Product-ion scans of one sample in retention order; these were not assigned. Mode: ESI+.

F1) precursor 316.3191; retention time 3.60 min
[106.0702,20];[198.0192,27];[198.8652,9];[208.2629,8];[219.1655,8];[242.0827,23];
[255.1368,7];[256.0608,13];[259.2072,13];[270.2612,31];[273.1256,9];[274.0971,9];
[281.1863,16];[285.9278,19];[286.9846,19];[294.9604,9];[298.1595,100];[299.1486,66]

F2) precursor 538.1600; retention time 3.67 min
[149.0440,71];[150.0430,10];[151.0405,20];[167.0544,21];[281.0496,54];[282.0499,24];
[283.0466,66];[299.0600,86];[300.0605,44];[301.0572,100];[344.9731,11];[345.9751,13];
[346.9715,38];[361.0234,18];[417.0320,63];[460.9498,18];[521.9149,27];[522.9139,17]

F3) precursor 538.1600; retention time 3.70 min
[280.9977,7];[281.9950,4];[283.0097,12];[505.0403,40];[520.2348,10];[521.0914,100];
[521.7670,7]

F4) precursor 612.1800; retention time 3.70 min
[149.0440,19];[221.0829,30];[222.0840,7];[223.0793,13];[239.0932,14];[281.0503,12];
[283.0461,9];[285.0079,37];[286.0071,11];[287.0051,21];[299.0590,19];[300.0588,7];
[301.0572,16];[355.0677,63];[356.0678,43];[357.0651,100];[402.9783,9];[417.0338,8]

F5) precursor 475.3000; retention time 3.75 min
[338.8798,4];[363.1742,11];[390.9365,4];[416.2566,13];[419.2008,100];[457.2659,13];
[458.1921,10]

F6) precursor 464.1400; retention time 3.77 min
[366.0331,5];[378.8322,12];[404.0921,9];[405.0232,7];[420.1637,4];[428.2033,4];
[429.1367,5];[446.0178,45];[447.0996,100];[448.1096,4];[450.2426,4];[453.0573,12];
[455.7699,5];[458.4305,8]

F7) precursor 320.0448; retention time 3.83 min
[124.0994,4];[165.0779,7];[169.9942,4];[184.0596,4];[190.0660,4];[201.1154,10];
[208.9442,5];[210.7568,22];[215.0945,4];[235.0278,4];[259.1228,5];[261.9980,4];
[274.2194,6];[285.0528,15];[292.2697,5];[302.0863,60];[303.0167,100];[305.2841,7]

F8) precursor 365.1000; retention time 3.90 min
[184.9699,35];[202.9872,34];[239.2453,6];[248.0651,4];[249.0787,5];[285.1539,5];
[289.1599,5];[305.1268,10];[308.1479,5];[309.2622,5];[319.1417,9];[322.2215,5];
[328.9488,41];[329.9408,6];[335.1782,7];[337.2021,7];[347.0491,100];[348.1031,20]

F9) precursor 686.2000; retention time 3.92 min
[295.0392,4];[341.0121,8];[342.0311,5];[343.0225,16];[355.0086,8];[356.0756,8];
[357.0101,10];[429.0543,40];[430.0722,37];[431.0581,100];[432.4053,4];[447.1769,4];
[550.4464,5];[601.8042,3];[668.3466,14];[669.5004,5];[674.1907,7];[677.8986,3]

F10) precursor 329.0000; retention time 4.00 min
[133.0947,5];[134.0613,4];[174.9442,11];[177.0717,8];[215.1511,5];[250.9688,44];
[252.9758,100];[269.2198,5];[273.1398,3];[285.2173,4];[293.0780,3];[310.2014,9];
[311.1704,43];[312.1510,5]

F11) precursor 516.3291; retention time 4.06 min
[102.1272,100];[107.9659,15];[129.9926,3];[158.9633,12];[226.9024,3];[232.0134,3];
[340.1135,3];[350.7067,3];[398.7277,4];[401.4377,4];[406.4061,3];[455.4886,3];
[487.1183,4]

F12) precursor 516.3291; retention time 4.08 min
[379.9861,63];[381.1776,6];[403.2694,6];[415.2370,7];[416.3826,6];[430.9330,44];
[431.8889,6];[457.2093,6];[459.2294,8];[472.3040,10];[473.3232,8];[480.2226,13];
[481.2460,29];[486.2263,15];[498.1071,55];[499.2013,100];[500.0349,20];[507.2966,20]

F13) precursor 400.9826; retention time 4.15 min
[201.0674,15];[255.1501,9];[283.2092,9];[299.1735,10];[300.1619,20];[301.1767,12];
[309.0533,6];[311.1828,8];[329.1463,21];[341.0578,23];[371.1286,48];[373.2360,6];
[382.3554,13];[383.2135,100];[384.2026,17];[386.0197,25];[392.6883,48];[400.9781,30]

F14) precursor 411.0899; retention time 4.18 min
[245.2690,6];[261.0693,8];[274.8983,45];[339.1431,6];[349.2994,10];[351.1419,9];
[355.2806,6];[365.1718,6];[366.4233,6];[367.2644,15];[369.1220,31];[375.2748,17];
[389.3755,5];[392.3032,7];[393.2167,100];[394.1786,23];[394.8945,6];[402.6798,12]

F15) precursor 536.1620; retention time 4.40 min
[149.0439,44];[167.0544,14];[221.0829,11];[223.0622,8];[225.0415,3];[239.0933,6];
[281.0494,63];[299.0599,100];[326.9634,3];[341.0158,8];[344.9741,25];[359.0263,14];
[415.0338,34]

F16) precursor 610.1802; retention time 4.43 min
[91.0569,13];[149.0441,31];[167.0544,9];[221.0829,45];[225.0420,5];[239.0934,22];
[266.9987,3];[268.9775,8];[281.0497,27];[285.0080,100];[299.0600,42];[344.9747,14];
[355.0678,80];[400.9825,19];[415.0336,4];[418.9928,16]

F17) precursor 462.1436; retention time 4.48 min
[402.2937,3];[403.0529,3];[417.6881,4];[432.2198,4];[444.1376,21];[445.1232,100];
[453.8720,3]

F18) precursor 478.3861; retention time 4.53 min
[190.9618,5];[341.9713,5];[343.2371,5];[404.2256,6];[418.0713,6];[434.1502,7];
[435.3727,5];[440.0116,8];[442.1403,16];[443.2314,24];[448.1821,28];[456.2161,7];
[460.1171,91];[461.1216,100];[461.9449,13];[467.5349,9];[469.7461,10];[475.4525,7]

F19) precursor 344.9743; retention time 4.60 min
[309.2358,3];[315.1504,4];[326.1735,10];[327.0910,100];[328.1850,28];[328.9716,17]

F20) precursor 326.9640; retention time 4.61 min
[90.0266,1];[98.9838,8];[133.0490,5];[133.0853,27];[134.0886,2];[153.0691,2];
[177.1109,2];[221.1013,3];[229.1004,2];[233.0352,6];[251.0453,2];[268.9766,1];
[282.1586,2];[285.0078,4];[308.0614,4];[310.1538,3];[311.9407,2];[326.9620,100]

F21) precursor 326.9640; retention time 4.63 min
[89.0486,13];[133.0437,44];[175.0143,6];[177.0779,25];[221.1401,35];[222.1720,5];
[239.1176,9];[250.9527,60];[253.1236,5];[265.1824,5];[283.1788,8];[308.2297,10];
[309.1382,100];[310.1230,22];[318.2192,8]

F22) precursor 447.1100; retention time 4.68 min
[174.8872,8];[343.0941,4];[417.2154,9];[429.1428,18];[430.2164,12];[431.0907,100];
[438.4172,3]

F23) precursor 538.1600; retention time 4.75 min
[280.9859,8];[282.0645,4];[282.9965,11];[505.0799,36];[520.3967,16];[521.1371,100]

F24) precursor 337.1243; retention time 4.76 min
[90.9763,2];[115.0851,2];[165.0604,3];[234.7604,2];[318.2569,3];[333.0674,2];
[337.1237,100]

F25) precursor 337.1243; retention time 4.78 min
[223.1218,6];[225.1389,3];[240.1430,4];[273.1812,3];[277.3125,8];[279.1176,3];
[281.1645,5];[291.1391,8];[292.0787,3];[293.0793,8];[293.9631,3];[301.2507,11];
[305.1407,3];[307.1646,15];[309.0399,16];[318.2729,11];[319.1408,100];[320.1550,24]

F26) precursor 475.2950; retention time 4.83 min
[363.2016,12];[415.2195,4];[416.2323,5];[419.1992,100];[445.1407,6];[457.2051,13];
[458.1835,9]

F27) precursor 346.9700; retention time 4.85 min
[108.0615,5];[209.1748,5];[221.1893,16];[239.0887,3];[273.1519,4];[290.9426,3];
[301.2680,3];[303.0656,6];[311.1181,3];[317.0968,5];[329.0030,100];[330.1977,14];
[338.0033,14];[338.8385,6]

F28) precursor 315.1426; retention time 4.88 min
[165.1169,3];[187.0801,12];[225.1042,3];[241.1036,13];[255.1879,6];[258.0381,3];
[269.1339,7];[279.1267,9];[283.0968,5];[284.9675,16];[287.2435,5];[297.0364,100];
[298.1186,15]

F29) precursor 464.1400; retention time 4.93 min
[116.9472,11];[160.9980,11];[164.9196,25];[180.8938,46];[207.1053,14];[210.1766,13];
[235.0934,12];[306.8469,30];[317.1361,13];[322.8238,100];[343.1743,13];[404.9379,96];
[405.5004,10];[415.6928,12];[426.0163,11];[445.9974,24]

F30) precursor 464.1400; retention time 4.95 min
[322.8556,5];[339.4028,4];[362.1129,5];[386.1261,4];[404.1214,10];[418.2067,10];
[428.1907,8];[429.1546,17];[432.9557,7];[434.2724,13];[441.8632,7];[445.2834,12];
[446.1201,99];[447.0867,100];[453.1945,4];[454.7526,6];[455.5071,13];[458.1242,4]

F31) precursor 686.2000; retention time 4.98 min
[341.1443,7];[342.1026,3];[343.0512,9];[355.1379,12];[356.1083,6];[357.0793,15];
[429.0917,44];[430.0954,35];[431.0716,100];[447.1507,4];[501.1242,6];[587.4847,4];
[588.3873,5];[642.5213,4];[668.2603,13];[669.2737,6];[674.4513,10];[677.6027,9]

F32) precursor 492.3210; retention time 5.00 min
[254.1109,11];[415.2899,9];[432.2988,10];[436.2341,14];[439.2387,7];[448.3195,10];
[454.5424,7];[457.2015,19];[461.2282,9];[462.2700,9];[470.0020,8];[474.1625,82];
[475.2728,100];[476.1125,15];[483.0697,14];[483.8335,43];[485.9038,7];[487.0582,6]

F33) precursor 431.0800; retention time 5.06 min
[158.9081,12];[208.8672,10];[210.9142,3];[294.8969,3];[318.8967,49];[320.8714,100];
[321.8170,5];[340.9713,6];[342.0129,7];[342.9757,28];[401.2382,5];[413.1316,19];
[414.1112,7]

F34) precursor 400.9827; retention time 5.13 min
[201.0179,14];[299.1208,11];[300.2473,26];[301.1430,12];[311.2473,9];[326.9486,10];
[329.1987,16];[341.0824,22];[355.1063,11];[359.9006,24];[365.1080,15];[371.0922,31];
[382.2039,11];[383.1536,100];[384.2433,33];[386.0077,20];[392.0450,14];[392.7379,37]

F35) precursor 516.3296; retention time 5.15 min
[379.9646,52];[401.3015,12];[417.2734,27];[430.9599,31];[446.2990,18];[447.1551,8];
[464.0245,8];[472.2795,11];[473.3012,12];[474.9727,10];[480.1743,13];[481.2037,21];
[487.2326,9];[490.0561,8];[498.0919,60];[499.2100,100];[506.9067,24];[507.9809,18]

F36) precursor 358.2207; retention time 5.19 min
[170.8616,6];[170.9570,7];[186.8836,14];[188.8709,6];[205.8875,13];[206.8909,7];
[208.8849,7];[244.0857,5];[262.8593,6];[264.8926,18];[265.8546,6];[280.8693,22];
[282.8638,15];[282.9033,15];[298.8801,37];[299.8732,22];[300.8752,100];[318.8855,14]

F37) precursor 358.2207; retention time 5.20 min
[191.1432,5];[238.0181,12];[243.9303,7];[245.0650,5];[263.9081,36];[264.9343,26];
[281.9243,8];[298.1397,8];[307.9237,5];[312.1934,6];[313.7944,7];[316.9647,21];
[322.0657,6];[338.0508,4];[340.2667,90];[341.0570,100];[341.9770,14];[349.2784,7]

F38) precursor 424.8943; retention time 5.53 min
[158.9278,100];[311.0440,6];[330.9410,9];[383.9265,7];[406.0763,12];[407.0769,17];
[408.0695,4]

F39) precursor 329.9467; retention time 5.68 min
[163.0059,4];[215.2699,3];[253.9994,7];[255.1253,4];[283.1147,3];[288.8796,46];
[299.1785,4];[306.9247,3];[311.1903,29];[312.0327,100];[313.0294,26];[320.2850,8];
[321.2226,7]

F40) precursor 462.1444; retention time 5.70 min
[118.9998,4];[348.0984,8];[367.8802,37];[368.9923,6];[385.9103,7];[402.8920,7];
[420.1778,4];[420.8564,25];[427.1942,7];[432.2608,4];[444.0514,33];[445.0491,100];
[445.8752,6];[453.2412,6]

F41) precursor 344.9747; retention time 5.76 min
[173.0849,4];[185.1202,3];[250.8639,15];[273.0389,5];[274.1683,5];[275.1252,6];
[285.0277,4];[299.1512,7];[309.1890,3];[317.1096,3];[326.1628,18];[327.0835,100];
[328.2088,20];[328.9737,12]

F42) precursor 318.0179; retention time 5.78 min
[106.1197,4];[151.1012,10];[201.1373,4];[204.1087,3];[213.2565,3];[247.1310,4];
[255.1736,5];[270.2459,12];[273.1315,5];[277.0718,4];[282.1621,9];[283.1628,6];
[290.2335,4];[299.2835,17];[300.2166,100];[301.0944,25]

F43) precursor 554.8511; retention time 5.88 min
[441.0858,12];[460.8324,100];[478.9447,11];[494.9419,7];[498.9312,3];[513.8747,12];
[525.1296,4];[536.4246,14];[537.1329,33];[538.0386,13];[545.6454,8];[546.7271,14]

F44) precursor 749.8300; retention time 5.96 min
[451.1578,4];[632.3949,5];[635.3039,7];[636.0480,34];[648.5482,4];[663.1314,4];
[678.2021,4];[689.2130,7];[708.8885,45];[713.9257,7];[719.4636,5];[726.7780,8];
[728.4877,6];[729.5018,6];[731.8924,100];[732.8115,53];[741.5021,5];[744.5831,4]

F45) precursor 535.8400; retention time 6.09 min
[149.0441,43];[167.0546,14];[221.0831,11];[223.0624,8];[225.0424,4];[239.0938,5];
[281.0498,67];[299.0602,100];[324.8860,5];[341.0161,7];[344.9744,25];[359.0267,14];
[395.8560,11];[415.0343,36];[418.8715,4]

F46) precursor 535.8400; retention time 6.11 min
[281.0072,21];[494.8203,21];[503.0726,34];[512.8155,4];[519.0524,100];[519.7704,3]

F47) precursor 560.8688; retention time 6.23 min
[158.9606,100];[424.8596,9];[447.1505,34];[466.8522,22];[489.1627,8];[500.5983,12];
[516.3599,5];[517.2967,15];[525.1755,10];[526.1774,6];[530.4092,9];[531.3757,20];
[533.3022,6];[538.1851,6];[542.4196,34];[543.2351,63];[544.0896,54];[551.7961,17]

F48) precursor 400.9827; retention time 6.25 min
[287.0894,12];[299.2272,21];[300.1483,20];[301.1507,24];[306.9554,12];[311.1093,14];
[327.1978,13];[329.2579,19];[341.0071,20];[359.9146,30];[360.8364,12];[365.1775,14];
[371.2594,38];[382.3848,24];[383.1681,100];[384.0189,37];[386.0439,22];[392.0786,12]

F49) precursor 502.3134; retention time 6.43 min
[361.2946,23];[388.0545,9];[389.0835,8];[407.9726,9];[415.1226,8];[442.1237,8];
[459.2687,8];[460.0321,9];[460.9144,72];[461.8873,56];[467.2636,6];[478.7991,11];
[479.9908,10];[484.1720,46];[485.1320,100];[485.9729,15];[492.6934,6];[494.3242,9]

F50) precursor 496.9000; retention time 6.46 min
[383.0954,7];[402.9006,4];[436.8004,4];[455.8321,100];[461.1745,3];[473.8387,14];
[478.2729,12];[480.3699,3];[487.7957,4]

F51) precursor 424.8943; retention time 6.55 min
[158.9049,100];[310.9748,8];[330.9127,11];[364.8428,4];[379.2970,4];[383.9684,9];
[389.2311,5];[406.1932,18];[407.1363,40];[408.1333,8];[415.9616,7]

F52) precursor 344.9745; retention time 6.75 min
[173.0993,3];[231.0564,3];[250.9571,7];[271.1258,4];[275.1549,4];[285.1871,4];
[289.1355,4];[299.1540,7];[303.1728,4];[309.2129,8];[315.0758,5];[317.1394,3];
[326.1244,17];[327.0870,100];[328.0787,13];[328.9149,21]

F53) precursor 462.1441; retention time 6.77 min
[367.9102,11];[386.0725,4];[401.9868,6];[418.1945,8];[420.9057,16];[426.2031,6];
[427.1604,28];[432.1711,8];[444.1473,59];[445.0500,100];[445.8257,6];[453.0190,14];
[453.9397,4]

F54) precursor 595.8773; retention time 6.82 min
[479.1913,4];[482.1769,7];[502.1594,9];[503.1211,12];[533.2684,4];[536.9982,5];
[550.3864,5];[551.4485,5];[552.2441,6];[554.8492,91];[560.4629,4];[565.3046,6];
[566.2580,5];[572.8048,13];[577.4841,30];[578.6646,100];[579.3787,20];[587.4462,13]

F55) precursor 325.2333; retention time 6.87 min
[150.9851,3];[165.0430,8];[209.0533,9];[211.1095,39];[233.1411,4];[255.1078,100];
[255.7301,7];[279.1588,6];[307.1250,11]

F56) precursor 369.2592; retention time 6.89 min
[165.0262,26];[195.0273,21];[209.0016,27];[241.0561,5];[247.1341,7];[255.0962,100];
[275.1893,6];[277.1347,8];[281.0581,6];[293.1154,10];[299.1230,91];[309.1396,5];
[323.1347,11];[327.1321,16];[333.1705,4];[337.0910,5];[351.1310,56];[352.0878,11]

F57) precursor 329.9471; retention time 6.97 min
[163.0612,4];[185.1434,5];[201.0355,4];[253.1516,4];[254.0577,9];[255.2144,4];
[269.2717,6];[283.2533,4];[284.2471,6];[286.1594,5];[288.8553,40];[293.2665,4];
[294.2080,5];[295.1782,9];[311.1718,76];[312.1266,100];[313.0863,86];[320.0653,4]

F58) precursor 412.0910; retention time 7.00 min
[265.1296,7];[298.0427,18];[314.1421,8];[323.2033,41];[330.0042,37];[337.3986,12];
[342.2409,9];[366.1852,12];[367.1707,7];[370.2770,10];[371.1297,10];[377.2511,14];
[393.3098,19];[394.1454,100];[395.0848,88];[395.8445,12];[403.2149,20];[404.0503,12]

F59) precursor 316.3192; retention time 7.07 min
[106.1115,6];[195.1224,32];[197.1137,5];[211.2376,18];[214.0468,33];[226.2001,12];
[242.2221,7];[254.9307,6];[256.1523,5];[270.2160,12];[272.1835,5];[281.2027,7];
[285.9617,9];[288.1405,6];[289.1292,4];[298.1501,100];[299.0826,87];[299.9802,7]

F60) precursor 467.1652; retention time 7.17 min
[333.1193,15];[353.0366,49];[369.1746,5];[373.0215,5];[407.0908,10];[411.1333,6];
[421.2100,6];[423.2595,31];[431.0954,6];[432.1944,5];[437.2426,26];[439.2235,6];
[444.8730,5];[449.1392,100];[450.0901,26];[457.9365,8];[458.7429,16];[467.1600,96]

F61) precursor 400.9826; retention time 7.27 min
[195.1271,8];[201.1003,9];[227.0749,10];[281.1609,12];[287.1277,14];[299.1872,8];
[300.2586,8];[311.2307,8];[329.1858,13];[331.1497,8];[355.1728,17];[365.1453,14];
[371.2600,33];[372.9564,12];[382.3120,12];[383.1796,100];[384.1115,20];[386.0154,17]

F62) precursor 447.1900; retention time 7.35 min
[119.0776,38];[120.0140,14];[121.0748,5];[174.8786,7];[281.1214,6];[297.1420,6];
[327.2030,6];[333.0557,9];[342.9943,5];[401.2299,10];[403.2061,6];[411.2382,10];
[417.2517,17];[428.2301,7];[429.1680,100];[430.1333,23];[431.0662,96];[438.1189,10]

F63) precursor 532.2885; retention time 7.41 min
[418.1881,10];[419.0333,10];[445.1750,22];[472.2932,14];[488.2188,14];[489.3312,9];
[490.7981,16];[491.9019,15];[496.4430,11];[497.3140,27];[502.2642,62];[504.2199,22];
[514.2400,66];[515.1226,100];[516.0199,9];[521.7391,13];[523.1084,23];[524.0195,24]

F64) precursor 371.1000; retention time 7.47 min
[128.9763,4];[241.1747,4];[259.0706,12];[268.2102,3];[283.1327,3];[299.1142,3];
[300.2366,6];[301.1592,6];[325.1776,4];[353.0871,31];[354.1017,7];[355.0159,100];
[362.4190,4]

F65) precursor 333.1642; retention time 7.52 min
[122.0676,5];[196.1103,21];[213.0228,34];[239.0733,5];[259.1237,5];[263.1499,7];
[273.0348,8];[277.0439,5];[284.3213,5];[287.1003,23];[289.1685,8];[291.2307,6];
[291.9890,4];[297.0641,9];[305.0579,8];[314.3048,7];[315.1346,66];[316.0929,100]

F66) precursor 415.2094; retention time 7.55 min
[119.0530,100];[126.9952,7];[132.9981,5];[277.0835,7];[279.0880,4];[295.0700,27];
[397.1446,11]

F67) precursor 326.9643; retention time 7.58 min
[133.0100,4];[174.9960,4];[211.1608,5];[212.1308,6];[251.0089,47];[253.0965,8];
[255.2016,6];[256.1427,12];[267.2403,6];[269.1809,5];[281.1897,21];[283.2176,5];
[285.0924,4];[291.2032,5];[296.9977,6];[308.2227,10];[309.1373,100];[310.1311,8]

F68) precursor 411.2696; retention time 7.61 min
[132.9766,7];[243.1796,5];[261.1574,8];[265.1029,10];[267.1216,5];[297.0830,6];
[305.1834,5];[317.1111,10];[337.2243,6];[351.1475,5];[365.1917,54];[367.2547,7];
[369.0992,12];[375.1883,10];[383.1914,12];[393.1617,100];[394.1767,21];[401.9535,11]

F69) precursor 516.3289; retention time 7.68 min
[402.0659,11];[456.1458,12];[457.3178,9];[459.3741,9];[460.3328,20];[463.1429,8];
[472.2217,10];[473.2434,32];[474.8676,49];[475.8753,20];[481.2332,45];[486.3848,19];
[492.9005,9];[498.3633,98];[499.2856,100];[507.0642,12];[507.7666,11];[516.3228,23]

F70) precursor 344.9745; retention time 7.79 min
[213.1526,3];[241.0293,12];[242.1500,5];[285.1424,8];[288.2680,4];[299.1835,5];
[301.2008,3];[309.2175,4];[313.2025,4];[314.9899,3];[317.0437,5];[326.1197,15];
[327.1227,100];[328.1278,12];[328.9530,7]

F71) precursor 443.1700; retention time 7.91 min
[119.0173,65];[133.0565,17];[158.9115,35];[163.0259,5];[279.0804,21];[291.0499,9];
[293.0117,21];[295.0284,4];[297.0311,3];[309.0388,46];[383.1323,11];[397.0125,5];
[401.9459,12];[407.2231,4];[413.2478,40];[425.1306,100];[426.2667,13];[434.4216,6]

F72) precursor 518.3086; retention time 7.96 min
[377.2190,17];[431.1732,19];[442.2446,43];[443.2689,8];[445.1432,9];[455.2926,8];
[462.2852,11];[472.3121,8];[475.1837,10];[477.0231,10];[477.9818,22];[482.2658,10];
[483.2654,40];[496.0300,9];[500.2613,99];[501.2334,100];[509.1940,14];[509.9435,20]

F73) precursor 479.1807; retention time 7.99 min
[119.0488,70];[251.0811,49];[279.0627,44];[343.1367,16];[359.1549,4];[361.0443,37];
[365.0792,8];[397.1398,44];[419.0127,12];[435.3548,4];[443.1844,5];[444.1838,6];
[449.1592,10];[461.0887,100];[462.0611,38];[463.0105,8];[469.9528,6];[470.9151,5]

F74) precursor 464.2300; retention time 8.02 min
[208.0112,6];[321.2582,6];[339.2173,41];[354.1077,4];[382.0754,16];[404.0502,6];
[408.1479,8];[418.2672,7];[420.2497,6];[422.9583,6];[428.3569,5];[429.2393,21];
[433.2567,4];[446.1510,100];[447.1237,95];[448.0450,7];[454.9622,13];[455.7183,16]

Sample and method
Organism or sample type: Homo sapiens
Instrument: LTQ Orbitrap Velos
Preparation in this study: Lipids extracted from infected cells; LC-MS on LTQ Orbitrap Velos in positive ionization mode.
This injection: material: cells; dose: MOI 5; time: 0 h post-infection; method: lipidomics, positive ionization, LTQ Orbitrap Velos; strain: 2B4; treatment: icSARS-CoV delta ORF6 mutant infection
Data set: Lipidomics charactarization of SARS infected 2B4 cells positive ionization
